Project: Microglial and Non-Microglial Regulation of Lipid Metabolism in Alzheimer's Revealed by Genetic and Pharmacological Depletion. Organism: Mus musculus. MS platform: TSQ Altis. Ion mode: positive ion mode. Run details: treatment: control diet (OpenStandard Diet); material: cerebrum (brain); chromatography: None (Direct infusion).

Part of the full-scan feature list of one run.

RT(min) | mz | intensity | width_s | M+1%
1.82 | 728.3 | 2.9e5 | 12 | -
1.82 | 934.9 | 2.6e5 | 10 | -
1.82 | 992.6 | 2.3e5 | 18 | -
1.82 | 991.5 | 2.2e5 | 16 | -
1.82 | 650.4 | 1.5e5 | 20 | -
1.83 | 703.3 | 3.1e5 | 6 | -
1.83 | 999.4 | 2.0e5 | 8 | -
1.83 | 641.6 | 1.9e5 | 7 | -
1.83 | 640.7 | 1.7e5 | 10 | -
1.83 | 676.9 | 1.5e5 | 10 | -
1.84 | 868.7 | 2.7e5 | 16 | -
1.84 | 633.0 | 2.3e5 | 10 | -
1.84 | 844.1 | 1.7e5 | 6 | -
1.84 | 656.9 | 1.6e5 | 7 | -
1.86 | 876.9 | 2.6e5 | 7 | -
1.86 | 631.8 | 1.6e5 | 6 | -
1.86 | 613.9 | 1.4e5 | 6 | -
1.87 | 931.2 | 2.1e5 | 16 | -
1.88 | 749.0 | 5.3e5 | 5 | -
1.88 | 936.9 | 2.5e5 | 14 | -
1.88 | 715.0 | 1.8e5 | 18 | -
1.90 | 639.2 | 2.0e5 | 11 | -
1.91 | 925.7 | 2.4e5 | 8 | -
1.91 | 880.0 | 1.9e5 | 20 | -
1.92 | 966.8 | 2.5e5 | 33 | -
1.92 | 922.2 | 2.4e5 | 12 | -
